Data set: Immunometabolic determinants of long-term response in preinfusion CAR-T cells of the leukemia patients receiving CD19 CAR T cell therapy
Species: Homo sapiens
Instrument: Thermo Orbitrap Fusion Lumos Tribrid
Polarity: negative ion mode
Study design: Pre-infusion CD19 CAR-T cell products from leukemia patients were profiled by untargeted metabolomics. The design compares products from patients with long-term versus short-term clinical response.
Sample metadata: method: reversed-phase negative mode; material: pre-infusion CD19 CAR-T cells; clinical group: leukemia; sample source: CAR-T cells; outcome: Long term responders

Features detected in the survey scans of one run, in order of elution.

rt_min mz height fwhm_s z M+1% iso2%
4.76 199.806 8.1e4 37 - - -
4.76 157.863 7.2e4 49 - - -
4.76 202.053 6.9e4 16 - - -
4.77 172.098 4.9e4 5 - - -
4.80 243.033 5.6e4 3 - - -
4.81 127.870 6.7e4 60 - - -
4.82 126.905 1.6e5 10 - - -
4.83 207.836 2.0e5 64 - - -
4.83 162.839 8.0e4 171 - - -
4.83 209.834 6.2e4 63 - - -
4.84 404.016 1.4e5 3 1 10 -
4.85 201.079 6.2e4 6 - - -
4.88 171.012 3.0e5 3 1 9 3
4.88 420.145 9.3e4 3 1 19 -
4.92 230.102 1.1e5 4 1 12 -
4.94 159.067 2.9e5 6 1 7 -
4.96 126.905 1.8e5 3 - - -
4.96 111.020 1.0e5 24 - - -
4.96 178.051 7.5e4 3 - - -
4.98 202.047 5.2e4 6 - - -
4.99 201.684 6.8e4 9 - - -
5.00 219.846 6.4e4 90 - - -
5.03 157.051 1.2e5 33 - - -
5.03 127.015 1.1e5 203 - - -
5.05 202.055 8.7e4 18 - - -
5.05 202.099 8.7e4 14 - - -
5.06 165.020 2.9e5 12 - - -
5.06 121.030 1.3e5 20 1 13 -
5.06 225.008 6.8e4 4 - - -
5.11 111.020 9.7e4 6 - - -
5.11 122.025 9.3e4 185 - - -
5.11 127.077 5.3e4 17 - - -
5.12 277.083 1.6e5 3 1 15 -
5.12 202.474 7.6e4 13 - - -
5.13 734.378 1.1e5 3 2 75 -
5.14 257.049 6.8e4 3 - - -
5.14 199.099 6.0e4 7 - - -
5.14 180.974 5.3e4 174 - - -
5.16 215.093 1.0e5 12 1 11 -
5.21 202.049 7.3e4 5 - - -
5.22 186.114 1.5e5 3 1 13 -
5.26 273.098 1.9e5 5 1 14 -
5.28 417.036 6.6e4 3 - - -
5.28 209.045 5.1e4 4 - - -
5.29 217.108 6.4e4 4 - - -
5.29 208.081 4.5e4 3 - - -
5.30 165.075 1.6e5 3 - - -
5.31 202.090 2.8e5 39 - - -
5.31 141.031 5.9e4 122 - - -
5.33 126.905 1.5e5 7 - - -
5.34 131.072 1.0e5 17 - - -
5.34 202.102 6.0e4 24 - - -
5.36 185.028 6.4e4 9 - - -
5.38 159.067 2.2e5 4 1 8 -
5.38 213.964 1.3e5 4 - - -
5.41 130.993 1.1e5 55 - - -
5.42 195.065 5.9e4 3 - - -
5.43 202.058 1.4e5 29 - - -
5.43 125.036 5.4e4 116 - - -
5.44 273.098 1.8e5 4 1 13 -
5.46 434.161 9.5e4 3 - - -
5.47 201.686 7.1e4 14 - - -
5.47 179.035 5.4e4 7 - - -
5.47 135.045 5.2e4 21 - - -
5.49 145.087 6.4e4 7 - - -
5.50 261.058 5.6e4 3 - - -
5.52 202.049 6.0e4 9 - - -
5.53 126.905 1.5e5 55 - - -
5.58 255.822 5.9e4 92 - - -
5.59 165.075 2.4e5 3 1 8 -
5.59 275.073 2.0e5 3 1 13 -
5.59 202.058 1.5e5 5 - - -
5.59 292.063 5.5e4 3 - - -
5.59 708.333 5.1e4 2 2 84 -
5.59 352.008 5.0e4 3 - - -
5.60 202.102 7.1e4 14 - - -
5.60 206.082 5.1e4 3 - - -
5.60 202.472 4.8e4 10 - - -
5.61 109.041 6.6e4 91 - - -
5.62 179.035 8.7e4 6 - - -
5.64 261.134 1.1e5 3 - - -
5.64 202.475 7.1e4 6 - - -
5.66 200.131 7.4e4 3 - - -
5.67 229.108 6.3e4 3 - - -
5.68 313.081 2.9e5 3 1 16 -
5.68 201.687 7.9e4 5 - - -
5.68 203.081 6.6e4 3 - - -
5.68 436.021 5.4e4 3 - - -
5.68 808.312 5.4e4 17 - - -
5.68 330.071 5.4e4 3 - - -
5.68 677.341 4.7e4 3 2 79 -
5.69 162.999 7.7e4 48 - - -
5.69 257.819 5.9e4 92 - - -
5.70 207.012 2.4e5 3 1 11 -
5.70 127.077 1.7e5 5 - - -
5.70 231.124 6.7e4 3 - - -
5.73 201.683 6.9e4 6 - - -
5.74 202.090 3.3e5 16 - - -
5.74 226.995 1.7e5 51 - - -
5.74 202.052 7.0e4 3 - - -
5.75 768.353 5.0e4 3 2 69 -
5.76 353.049 2.1e5 3 1 24 -
5.77 343.140 5.6e4 4 - - -
5.81 168.990 8.0e4 38 - - -
5.83 199.099 1.3e5 6 - - -
5.83 155.108 6.6e4 5 - - -
5.84 173.082 2.6e5 4 1 7 -
5.85 202.045 6.0e4 5 - - -
5.85 153.031 6.0e4 12 - - -
5.87 297.135 5.9e4 3 - - -
5.89 209.079 1.5e5 3 - - -
5.89 125.097 7.9e4 3 - - -
5.90 309.964 5.4e4 3 - - -
5.90 189.114 4.8e4 3 - - -
5.92 106.041 6.0e4 74 - - -
5.95 202.045 5.1e4 12 - - -
5.96 228.994 1.7e5 42 - - -
5.98 229.108 8.3e4 4 - - -
5.99 202.090 2.8e5 6 - - -
6.02 221.082 1.5e5 3 - - -
6.02 193.051 5.1e4 5 - - -
6.03 202.048 5.9e4 6 - - -
6.04 202.061 2.3e5 34 - - -
6.04 223.029 1.1e5 3 - - -
6.05 165.031 5.4e4 10 - - -
6.06 202.058 1.8e5 4 - - -
6.07 174.999 5.8e4 45 - - -
6.07 171.103 4.9e4 14 - - -
6.07 202.474 7.7e4 14 - - -
6.07 139.113 5.1e4 3 - - -
6.08 214.145 1.5e5 3 - - -
6.09 243.124 6.6e4 4 - - -
6.10 245.140 6.2e4 4 - - -
6.11 182.010 5.6e4 13 - - -
6.15 202.039 4.9e4 6 - - -
6.18 145.087 1.4e5 4 - - -
6.20 202.056 1.5e5 11 - - -
6.21 202.090 3.0e5 11 - - -
6.22 202.052 8.3e4 6 - - -
6.23 242.944 4.8e4 173 - - -
6.26 180.990 2.4e5 25 - - -
6.27 202.061 2.3e5 7 - - -
6.27 315.145 7.1e4 5 - - -
6.28 137.025 1.2e5 10 1 15 38
6.29 223.028 1.3e5 3 - - -
6.29 202.476 7.5e4 12 - - -
6.29 196.026 5.2e4 5 - - -
6.31 371.031 5.8e4 3 - - -
6.32 202.049 8.6e4 10 - - -
6.32 223.095 7.5e4 4 - - -
6.34 196.986 5.6e4 35 - - -
6.35 206.988 1.1e5 17 - - -
6.37 170.988 2.0e5 96 - - -
6.37 514.285 7.9e4 4 1 24 -
6.37 185.082 7.5e4 9 - - -
6.37 259.001 2.8e5 49 - - -
6.38 202.090 3.4e5 10 - - -
6.38 205.839 5.7e4 34 - - -
6.40 244.986 1.4e5 25 - - -
6.41 202.055 1.4e5 2 - - -
6.43 168.031 6.5e4 7 - - -
6.43 159.103 6.3e4 5 - - -
6.44 211.000 1.9e5 24 1 8 -
6.45 273.017 1.9e5 91 - - -
6.45 193.010 5.8e4 46 - - -
6.46 201.682 8.4e4 9 - - -
6.48 299.027 7.5e4 3 - - -
6.48 259.155 6.7e4 3 - - -
6.49 228.161 2.3e5 3 1 10 -
6.49 349.177 6.1e4 3 - - -
6.49 257.140 5.9e4 4 - - -
6.50 192.990 3.0e5 45 - - -
6.50 158.979 7.9e4 191 - - -
6.53 202.477 5.8e4 5 - - -
6.55 808.312 6.0e4 12 - - -
6.55 187.019 4.6e4 73 - - -
6.59 202.058 1.7e5 4 - - -
6.59 207.066 5.0e4 4 - - -
6.61 202.000 5.2e4 12 - - -
6.63 223.020 7.4e4 143 - - -
6.64 207.005 7.9e4 31 - - -
6.66 146.966 2.4e5 189 - - -
6.67 202.058 2.2e5 9 - - -
6.67 164.997 1.0e5 64 - - -
6.67 202.053 1.0e5 13 - - -
6.68 201.000 6.8e4 75 - - -
6.69 202.473 1.3e5 10 - - -
6.69 201.687 6.7e4 4 - - -
6.72 202.115 5.3e4 6 - - -
6.73 173.119 8.4e4 4 - - -
6.74 231.006 1.7e5 13 - - -
6.74 237.111 7.1e4 3 - - -
6.75 202.119 4.9e4 11 - - -
6.76 152.036 3.0e5 5 1 9 -
6.76 211.098 7.6e4 7 - - -
6.76 236.097 9.8e4 3 - - -
6.76 167.108 6.7e4 3 - - -
6.77 183.005 7.1e4 8 - - -
6.78 142.993 6.7e4 147 - - -
6.79 208.984 1.8e5 14 - - -
